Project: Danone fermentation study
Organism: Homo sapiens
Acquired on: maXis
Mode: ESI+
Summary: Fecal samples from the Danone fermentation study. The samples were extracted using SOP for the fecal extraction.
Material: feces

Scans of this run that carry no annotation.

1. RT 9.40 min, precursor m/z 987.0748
337.1057 32
823.5551 24
901.6287 38
902.1068 55
902.6257 889
902.9294 27
902.9791 46
903.1306 999
903.3671 34
903.6287 678
903.7306 37
903.7906 29
903.8937 22
904.0662 39
904.1342 261
904.6309 63
982.6796 29
983.1293 30

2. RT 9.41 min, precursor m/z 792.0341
101.0690 97
117.0924 84
157.1231 225
190.9126 143
215.1694 135
293.2042 139
322.7404 88
337.1070 233
689.4468 101
747.3976 107
748.4771 95
768.5238 196
769.0195 84
788.5461 109
789.0566 332
789.5310 286
790.0550 210
792.0370 999

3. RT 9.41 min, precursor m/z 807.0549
87.0448 153
115.0760 95
117.0895 162
157.1215 125
175.1327 176
215.1496 118
229.1446 67
244.1699 70
273.1777 63
337.1068 68
487.2476 77
549.4315 77
803.9709 70
804.5734 227
804.8962 70
805.0991 100
805.5204 91
807.0632 999

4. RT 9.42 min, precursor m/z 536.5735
88.0479 27
101.0715 27
213.1161 27
217.1087 30
255.2449 27
264.7111 23
281.2930 76
282.2754 579
283.2834 104
284.2950 126
299.3083 70
300.3168 59
366.1347 25
389.0579 29
421.3115 29
533.3677 27
534.3679 42
536.5792 999

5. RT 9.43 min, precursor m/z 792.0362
81.0304 76
87.0436 134
99.0792 91
117.0898 71
157.1207 203
175.1344 64
233.1730 65
235.1617 82
264.1812 71
505.3297 64
768.5250 122
769.0280 72
788.9964 71
789.0569 296
789.2104 71
789.5421 170
790.0698 166
792.0334 999

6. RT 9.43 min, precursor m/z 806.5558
87.0418 51
133.1011 45
175.1225 51
179.0250 51
278.2099 63
337.1153 67
429.2758 78
471.4081 50
658.5286 52
681.4973 51
759.5239 74
787.0467 48
802.6752 50
802.8303 56
804.0731 136
804.5814 217
804.6514 69
806.5518 999

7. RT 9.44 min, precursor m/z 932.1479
81.0308 56
101.0679 60
117.0892 75
175.1295 69
233.1705 60
337.1037 46
447.2909 101
587.5458 46
679.4703 68
903.1191 55
928.1166 57
928.6550 72
928.7180 46
929.1608 175
929.6548 215
930.1741 141
930.6277 351
932.1467 999

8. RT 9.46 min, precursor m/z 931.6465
101.0706 32
117.0886 33
175.1296 34
233.1756 35
273.1912 24
313.1967 28
447.2879 25
563.3759 35
679.4587 40
737.5081 20
738.5120 26
795.5358 27
853.5799 27
928.1653 38
928.6568 69
929.1656 112
929.6683 199
931.6436 999

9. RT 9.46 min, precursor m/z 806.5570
117.0931 34
157.1193 62
200.1257 27
221.1528 31
264.1865 43
302.2055 32
371.2438 31
659.4277 29
760.4731 32
786.5262 29
802.6115 28
802.8666 55
802.9323 32
803.2134 29
803.5276 54
804.0793 133
804.5802 152
806.5533 999

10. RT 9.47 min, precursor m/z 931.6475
117.0900 35
175.1364 18
233.1741 16
371.2345 17
389.2530 16
398.2823 16
505.3392 30
563.3763 22
621.4281 33
679.4594 24
737.5125 26
845.0801 16
853.5900 18
928.6757 28
929.1728 184
929.4966 15
929.6690 155
931.6475 999

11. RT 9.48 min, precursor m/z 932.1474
117.0894 15
244.1664 15
389.2541 24
447.2950 28
505.3375 19
563.3749 23
621.4217 17
679.4640 26
737.4938 16
853.5797 21
928.1584 29
928.6600 36
928.9905 15
929.1685 186
929.6699 187
930.1763 131
930.6398 171
932.1489 999

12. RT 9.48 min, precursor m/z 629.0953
81.0310 42
117.0914 95
175.1325 53
186.1251 61
215.1401 35
233.1750 33
244.1663 32
247.8307 79
267.1754 33
273.1911 34
331.2210 32
380.2401 30
408.2527 37
438.2884 48
447.2964 40
554.3718 36
621.4233 53
629.0968 999

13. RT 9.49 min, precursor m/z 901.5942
81.0307 35
87.0440 160
115.0765 37
117.0905 48
175.1311 40
229.1425 38
389.2505 52
505.3336 45
737.5064 48
878.6016 138
879.1000 92
879.5933 59
898.9597 36
899.1223 222
899.2791 34
899.6247 277
899.7361 44
901.6003 999

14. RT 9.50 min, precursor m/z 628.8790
99.1008 32
117.1126 77
175.1660 26
186.1619 60
215.1880 22
233.2125 23
244.2110 32
247.8761 47
248.2096 29
267.2304 55
273.2376 42
286.9134 22
331.2929 28
447.3712 33
496.4279 33
505.4316 35
621.5435 40
628.8810 999

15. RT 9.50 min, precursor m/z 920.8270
101.1150 464
115.0976 365
117.1123 613
175.1647 681
215.1863 524
233.2199 385
244.2129 514
273.2391 656
302.2658 417
360.3159 459
505.4322 371
563.4874 383
621.5417 364
679.5919 477
737.6415 503
916.7952 742
917.3022 999
917.7973 700

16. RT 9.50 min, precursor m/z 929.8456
99.0996 129
115.0952 132
117.1135 165
175.1651 218
273.2397 146
447.3828 275
505.4340 222
563.4818 215
621.5356 249
679.5872 265
680.6072 175
737.6396 260
795.6920 215
853.7381 111
911.8016 125
927.3608 164
928.3295 195
929.8506 999

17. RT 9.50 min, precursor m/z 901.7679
87.0594 119
115.0949 19
117.1122 38
203.1639 26
287.2395 26
505.4371 24
563.4817 38
621.5391 34
679.5947 21
841.7342 19
849.7421 32
878.7620 60
879.2664 75
880.2695 19
899.2917 196
899.7936 265
900.1239 20
901.7699 999

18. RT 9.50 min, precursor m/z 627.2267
81.0464 489
99.0990 704
117.1147 664
157.1365 577
175.1637 999
186.1615 559
215.1891 893
244.2109 664
247.8753 642
267.2309 515
273.2388 541
302.2578 664
305.9271 493
331.2881 599
438.3665 585
447.3759 858
505.4307 700
621.5321 709

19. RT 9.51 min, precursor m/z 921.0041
101.1346 327
115.1187 308
117.1354 957
157.1814 339
175.1988 926
186.1961 433
215.2254 422
233.2625 414
244.2576 798
273.2913 628
273.7939 283
302.3231 498
331.3518 485
679.7193 328
795.8516 345
916.9684 814
917.4708 999
917.9729 500

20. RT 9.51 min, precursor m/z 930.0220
117.1346 260
389.3970 193
447.4672 186
505.5306 202
563.5873 217
621.6536 244
679.7191 227
680.7222 108
737.7823 343
738.7914 92
795.8521 159
796.8472 113
853.9143 117
911.9714 99
927.0394 124
927.5460 100
928.5057 146
930.0231 999

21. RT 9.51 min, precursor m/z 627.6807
81.0617 745
99.1173 566
117.1353 999
186.1949 488
215.2285 396
247.9230 420
267.2791 810
302.3166 438
305.9859 291
325.3440 475
371.3805 289
389.3985 844
447.4638 837
505.5217 427
563.5848 579
621.6519 965
622.6719 336
627.6747 296

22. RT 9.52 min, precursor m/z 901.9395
87.0767 126
117.1356 44
203.2055 35
258.2620 26
313.3162 21
399.3881 22
533.5276 29
842.5731 32
850.3962 23
878.9241 84
879.4269 95
879.9338 46
899.2747 22
899.4651 254
899.9712 302
900.0707 23
900.3007 28
901.9391 999

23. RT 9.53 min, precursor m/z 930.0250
117.1352 120
175.1988 80
233.2650 73
389.3991 88
447.4648 93
505.5281 123
563.5894 160
621.6541 168
679.7195 155
737.7804 115
795.8496 140
853.9087 76
911.9779 64
927.0436 90
927.5505 63
928.0541 65
928.5167 95
930.0253 999

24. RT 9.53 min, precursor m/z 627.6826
99.1173 340
117.1337 613
175.2029 368
215.2287 550
244.2590 364
247.9223 322
267.2766 475
286.9660 421
305.9883 328
325.3442 406
331.3394 356
389.3963 400
409.4196 425
447.4640 999
467.4848 388
505.5310 433
563.5894 512
621.6555 699

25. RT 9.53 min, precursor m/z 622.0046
81.0620 504
117.1352 589
157.1785 302
175.2005 465
186.1960 479
215.2291 563
228.9041 292
244.2597 291
247.9252 546
267.2787 499
351.3581 280
389.3977 353
409.4233 321
447.4620 412
505.5261 363
618.9817 358
619.3116 406
619.6026 999

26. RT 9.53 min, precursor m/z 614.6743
81.0623 349
87.0770 457
99.1173 261
108.1266 825
115.1188 403
117.1348 795
137.1599 833
157.1795 517
166.1906 387
175.1990 999
186.1950 368
196.2137 245
215.2297 506
233.2644 436
389.3988 509
447.4583 730
505.5320 300
611.6310 411

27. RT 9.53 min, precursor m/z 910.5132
87.0760 377
99.1169 204
101.1340 262
108.1284 319
115.1198 377
117.1349 821
157.1818 404
175.1983 999
204.2321 145
217.2585 115
233.2314 137
233.2638 912
262.2951 399
291.3277 548
349.3902 338
387.4352 113
475.4647 115
483.5414 120

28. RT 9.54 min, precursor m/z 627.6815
117.1349 854
175.1976 519
186.1964 596
215.2285 483
233.2627 390
247.9240 945
267.2798 999
273.2918 390
305.9902 572
306.3220 400
325.3431 367
389.4039 381
438.4530 475
447.4643 683
497.0196 417
505.5254 639
563.5907 783
621.6548 470

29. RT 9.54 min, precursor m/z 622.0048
81.0618 640
117.1352 999
175.1998 646
215.2274 446
244.2585 644
247.9274 758
248.2566 430
267.2790 459
273.2895 642
389.4000 545
438.4573 530
447.4619 956
467.4854 570
505.5277 661
563.5875 510
618.9789 409
619.6036 616
619.6407 426

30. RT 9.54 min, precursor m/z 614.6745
81.0614 269
87.0761 473
99.1181 280
108.1267 586
115.1189 306
117.1357 701
137.1600 380
166.1905 478
175.1979 999
186.1960 618
195.2196 298
195.8795 208
215.2348 410
233.2649 490
505.5213 314
611.6256 296
612.1320 300
612.6403 210

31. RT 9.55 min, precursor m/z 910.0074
87.0778 338
99.1177 469
101.1342 483
108.1285 241
115.1187 513
117.1356 999
157.1823 346
166.1926 165
175.2003 871
215.2453 161
233.2644 640
262.2979 299
291.3270 565
309.3447 173
337.2351 210
389.4022 173
425.4759 189
591.6015 313

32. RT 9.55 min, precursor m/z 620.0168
81.0621 520
117.1352 981
175.1994 404
186.1943 535
215.2307 635
233.2640 336
247.9266 792
248.2613 350
267.2785 553
302.3242 474
380.3923 376
389.3966 776
409.4241 621
438.4588 442
447.4623 999
467.4865 470
496.5179 432
505.5346 420

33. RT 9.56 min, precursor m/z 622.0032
81.0612 921
99.1176 695
117.1353 999
175.1978 800
186.1953 924
244.2599 735
247.9249 871
248.2613 524
267.2774 780
305.9879 521
389.3993 772
438.4546 664
447.4639 917
467.4862 578
563.5925 481
618.9831 599
619.3086 556
619.6040 776

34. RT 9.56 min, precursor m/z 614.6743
81.0617 530
87.0766 487
99.1142 293
108.1280 667
115.1203 387
117.1357 793
137.1591 498
157.1835 394
166.1917 501
175.1982 999
195.2225 320
206.2185 297
215.2290 351
233.2624 673
244.2637 316
291.3239 334
505.5309 413
611.6234 281

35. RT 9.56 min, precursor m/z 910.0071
87.0769 309
99.1186 459
101.1342 516
108.1277 432
115.1176 546
117.1346 999
137.1560 255
157.1819 476
159.1974 170
175.1994 816
204.2316 328
233.2642 891
262.2968 303
271.3068 209
291.3256 491
349.3974 214
475.4649 135
863.8964 145

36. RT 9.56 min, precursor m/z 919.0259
117.1352 792
175.1991 482
186.1944 338
215.2264 301
233.2639 355
244.2567 431
273.2901 607
302.3234 435
447.4641 390
505.5249 394
563.5913 487
621.6528 469
679.7195 340
737.7839 312
795.8443 332
853.9130 311
916.9714 999
917.4741 690

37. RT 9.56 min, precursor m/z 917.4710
99.1177 385
101.1340 381
117.1351 864
157.1827 343
175.1990 557
233.2626 429
244.2588 355
273.2921 470
302.3248 317
389.4023 374
447.4640 472
505.5311 548
563.5902 447
621.6552 394
679.7166 591
737.7821 374
795.8463 406
917.4750 999

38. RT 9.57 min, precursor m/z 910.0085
87.0766 335
99.1187 564
101.1324 217
115.1194 529
117.1344 999
137.1620 151
157.1807 223
159.1971 178
175.1999 549
176.2037 155
195.2220 131
204.2330 223
233.2634 500
262.2937 223
291.3285 450
349.3892 163
425.4659 115
541.6028 158

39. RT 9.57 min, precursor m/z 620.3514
81.0620 479
117.1344 999
157.1817 414
175.2002 462
186.1943 415
215.2246 452
233.2649 434
244.2584 493
247.9242 636
267.2800 409
273.2896 428
380.3898 456
389.3966 584
409.4237 658
438.4503 664
447.4653 749
467.4883 619
505.5242 642

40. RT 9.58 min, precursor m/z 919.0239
99.1184 530
101.1337 511
117.1354 991
175.1986 818
215.2287 538
233.2627 539
244.2591 739
273.2907 822
302.3220 537
447.4611 509
563.5907 504
621.6577 720
679.7176 796
737.7804 566
795.8442 543
853.9070 478
916.9722 999
917.4721 991

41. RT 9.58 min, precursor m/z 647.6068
206.2130 22
215.2292 25
255.0559 20
337.2327 999
338.2337 77
647.6130 239

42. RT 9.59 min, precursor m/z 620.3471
81.0614 687
99.1187 515
117.1347 970
175.1995 619
186.1958 445
215.2267 730
233.2637 484
244.2587 468
247.9239 999
267.2787 614
273.2896 488
380.3900 570
389.3990 622
409.4240 510
438.4540 656
447.4631 615
467.4883 494
505.5262 563

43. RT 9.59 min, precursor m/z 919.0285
99.1178 457
117.1356 999
157.1819 508
175.1993 701
215.2268 616
244.2590 683
273.2922 790
302.3239 624
331.3562 452
389.4025 443
447.4665 626
505.5296 489
563.5908 506
621.6543 557
679.7173 611
737.7814 647
916.9777 777
917.4721 838

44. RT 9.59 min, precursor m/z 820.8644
99.1195 81
117.1350 170
175.1983 77
206.2159 76
264.7887 101
496.5188 68
764.4894 93
764.7891 65
765.1394 65
797.8398 85
798.8536 84
799.8458 61
816.3711 86
816.8787 106
817.3727 86
818.3903 292
818.8878 162
820.8683 999

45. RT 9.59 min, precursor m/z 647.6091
232.0255 27
255.0600 33
337.2316 999
338.2384 70
545.5623 21
629.0200 44
629.3303 34
645.7485 24
647.6096 170

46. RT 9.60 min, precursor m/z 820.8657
81.0613 47
99.1190 93
157.1811 102
215.2473 52
273.3180 50
337.2313 87
764.4763 94
764.7988 72
765.1564 47
765.4880 57
769.3155 64
797.8577 73
798.8521 49
816.3730 94
817.3721 77
818.3812 306
818.8870 266
820.8670 999

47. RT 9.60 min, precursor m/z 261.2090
193.9380 59
207.2125 64
228.0733 49
228.9800 79
233.9864 85
235.9810 41
238.0124 56
252.0056 49
261.2071 999

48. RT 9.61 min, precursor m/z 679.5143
142.9923 64
337.2315 498
338.2365 91
339.2361 27
365.2740 999
366.2785 190
676.2184 30
677.6646 122
677.7170 36

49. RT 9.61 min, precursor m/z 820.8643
99.1184 97
142.9939 45
157.1805 152
186.2013 47
206.2178 71
233.2560 101
235.2463 64
315.6654 47
337.2334 127
764.8016 68
770.3289 47
798.8851 54
816.8301 61
818.3902 354
818.8885 385
819.0198 60
819.0510 64
820.8658 999

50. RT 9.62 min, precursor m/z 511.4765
89.0928 59
90.0996 76
117.0993 59
133.1312 62
142.9929 999
161.0171 69
165.1135 64
173.1475 89
181.1278 81
282.3188 71
365.1513 69
465.5573 59
492.7173 54
508.6508 62
508.7176 62
508.7703 98
509.4543 138
509.6013 54

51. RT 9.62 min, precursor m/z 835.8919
87.0762 135
99.1187 138
117.1341 290
157.1843 264
175.2032 162
186.1970 131
337.2294 235
409.4154 133
525.5541 148
621.6511 137
737.7835 173
783.1638 177
783.4759 156
783.8303 146
833.0064 129
833.4194 153
833.9152 170
835.8942 999

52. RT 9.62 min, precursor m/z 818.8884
75.0725 141
99.1177 255
117.1355 131
137.1554 148
157.1821 207
175.1987 105
291.3265 131
337.2365 190
371.3859 131
738.7802 100
797.8515 114
798.3579 287
814.8513 462
815.3497 659
815.8743 999
816.3759 537
816.8713 462
818.8933 724

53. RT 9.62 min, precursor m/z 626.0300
81.0618 407
117.1355 859
175.1992 439
186.1958 465
233.2621 467
244.2559 463
247.9233 999
267.2797 696
389.3981 748
409.4222 419
438.9600 394
447.4633 844
467.4832 394
496.5189 469
505.5249 523
506.5323 420
525.5552 387
621.6574 606

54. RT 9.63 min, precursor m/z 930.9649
99.1180 97
117.1358 112
175.1995 126
447.4612 122
505.5292 158
563.5914 183
621.6569 175
679.7203 148
680.7224 91
737.7823 199
795.8389 149
853.9109 101
927.0463 92
927.5385 106
928.0465 99
928.4919 319
929.0027 259
930.9773 999

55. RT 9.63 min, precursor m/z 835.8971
87.0757 89
99.1180 123
101.1341 131
117.1344 109
157.1854 84
175.1985 91
325.3380 93
325.6789 82
380.3920 76
409.4260 80
467.4804 112
496.5126 104
554.5827 72
612.6445 73
737.7802 74
833.4200 75
833.9144 215
835.9001 999

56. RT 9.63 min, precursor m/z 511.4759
125.1389 45
130.1118 53
142.9918 999
144.9851 80
161.0028 53
162.0129 41
165.1297 46
178.1699 53
188.9803 53
195.1329 40
226.9740 43
283.1848 41
343.1444 43
469.5338 38
508.7338 107
509.4482 48
509.7604 76
511.4803 242

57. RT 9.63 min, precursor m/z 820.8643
81.0600 52
81.0974 41
87.0759 101
99.1174 84
117.1323 62
157.1805 73
235.2486 57
337.2298 123
764.4719 42
764.8303 43
797.8640 114
798.3577 72
798.8484 58
817.8812 54
817.9421 46
818.3961 269
818.8923 152
820.8627 999

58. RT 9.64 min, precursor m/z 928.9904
87.0773 695
99.1188 412
117.1357 481
233.2644 340
447.4623 695
505.5233 712
563.5886 719
621.6511 999
679.7162 840
680.7199 500
737.7816 772
738.7885 570
795.8412 846
796.8516 400
853.9141 735
908.4700 457
911.9738 512
929.0015 859

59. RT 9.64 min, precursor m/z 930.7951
87.0598 118
99.0992 57
117.1123 69
447.3796 49
505.4256 72
563.4847 102
621.5352 131
679.5911 125
737.6389 61
795.6977 87
853.7514 70
907.7875 84
911.8031 53
926.8715 51
927.3687 57
928.3179 363
928.8197 242
930.7985 999

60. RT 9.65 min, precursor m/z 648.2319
99.0982 29
247.8769 46
322.2712 22
337.0775 25
337.1692 999
338.1719 161
389.3305 31
438.3694 30
603.5254 32
646.5677 24
648.2341 233

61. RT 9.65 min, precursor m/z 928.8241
87.0609 357
117.1121 385
157.1509 354
175.1656 377
389.3250 296
447.3795 399
505.4280 390
563.4858 319
621.5414 539
679.5934 505
737.6474 486
795.6907 322
853.7500 298
907.7921 267
908.2979 521
911.8120 268
926.8547 365
928.8232 999

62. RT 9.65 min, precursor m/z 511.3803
113.0838 51
130.0908 45
142.9654 999
142.9891 49
253.3053 51
254.2981 431
255.2987 102
281.3528 159
282.3314 473
283.3400 76
299.3617 79
343.2763 52
445.3047 49
509.4288 46
509.4714 58
509.5433 45
509.6024 362
511.3773 185

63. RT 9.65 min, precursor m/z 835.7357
87.0622 111
99.0989 83
115.0966 88
117.1106 81
157.1526 80
186.1618 93
215.2053 77
273.2406 100
337.1670 85
467.4052 73
496.4236 81
525.4521 91
554.4691 76
612.5230 82
641.5472 91
833.2559 85
833.7527 139
835.7375 999

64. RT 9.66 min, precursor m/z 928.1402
87.0441 310
117.0902 197
233.1736 101
244.1646 97
447.2919 149
563.3721 140
621.4141 196
679.4572 148
737.4999 164
795.5414 152
853.5858 160
907.6120 208
908.1227 186
908.6175 122
920.6584 96
925.6625 153
926.1569 149
928.1465 999

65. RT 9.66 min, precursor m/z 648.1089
81.0295 41
117.0907 55
175.1350 41
215.1479 22
233.1699 33
244.1660 38
247.8376 59
248.1694 28
273.1909 30
305.8770 33
337.1033 999
338.1058 146
438.3006 41
447.2916 31
448.3077 33
645.7880 27
646.4333 43
648.1077 729

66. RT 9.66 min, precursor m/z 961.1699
117.0908 26
233.1762 40
291.2122 24
337.1034 41
621.4180 51
735.4947 26
737.4971 55
795.5460 24
853.5775 43
873.5745 25
953.4940 28
957.1678 28
957.6787 53
958.1877 145
958.6772 117
959.1904 90
959.6609 395
961.1686 999

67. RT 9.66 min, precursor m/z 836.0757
87.0434 129
117.0904 159
157.1226 109
175.1345 144
273.1913 78
438.2870 109
496.3286 112
554.3653 76
583.3931 121
679.4593 63
737.5105 60
783.1855 117
783.5257 67
833.1032 182
833.5859 73
833.6423 72
834.1141 64
836.0809 999

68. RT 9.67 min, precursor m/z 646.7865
81.0322 42
88.0460 38
99.0822 90
101.0947 42
115.0768 46
117.0900 129
164.9203 43
247.8292 83
273.1886 65
306.2087 45
337.1046 999
338.1058 62
371.2391 45
372.2400 38
438.3155 46
505.3385 80
563.3870 54
619.4036 50

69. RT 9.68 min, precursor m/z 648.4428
117.0885 40
175.1314 46
215.1463 36
233.1711 26
254.9575 32
267.1825 31
305.8718 52
331.2047 25
337.1048 999
338.1071 116
344.9053 25
363.9096 29
447.2945 48
563.3688 30
621.4146 31
646.4500 46
646.7885 45
648.4415 798

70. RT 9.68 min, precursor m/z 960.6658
175.1297 29
331.2124 17
337.1061 23
505.3347 30
563.3837 19
621.4182 32
679.4551 44
738.5130 39
795.5363 26
796.5449 18
911.6178 28
931.6448 20
957.1842 40
957.3225 22
957.6799 37
958.1821 153
958.6880 134
960.6669 999

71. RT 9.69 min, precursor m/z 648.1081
81.0295 39
117.0914 49
175.1329 39
186.1253 56
247.8320 28
267.1796 42
305.8712 37
337.1041 626
338.1056 82
371.2430 27
389.2495 54
447.2921 32
467.3130 29
505.3355 27
525.3474 32
621.4152 35
646.4296 56
648.1078 999

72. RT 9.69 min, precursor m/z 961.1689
117.0897 37
175.1331 21
337.1085 19
447.2941 24
563.3770 29
621.4229 31
680.4667 29
737.5044 25
795.5534 38
854.5827 21
911.6188 20
957.1987 21
957.6855 27
958.1855 126
958.6928 167
959.1837 68
959.6569 251
961.1670 999

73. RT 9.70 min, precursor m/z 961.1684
117.0899 51
505.3369 24
563.3783 14
621.4178 24
622.4224 17
679.4595 32
795.5418 20
853.5840 19
931.6406 14
957.1897 26
957.6537 28
957.6991 26
958.1005 16
958.1906 220
958.6936 179
959.1889 118
959.6632 209
961.1693 999

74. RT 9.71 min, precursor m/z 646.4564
81.0304 186
117.0910 308
175.1307 159
186.1237 190
215.1448 126
244.1658 114
267.1791 196
286.8570 108
305.8770 164
306.2107 105
337.1030 999
389.2527 116
438.2895 137
447.2876 174
505.3314 107
563.3724 189
621.4153 117
646.4471 124
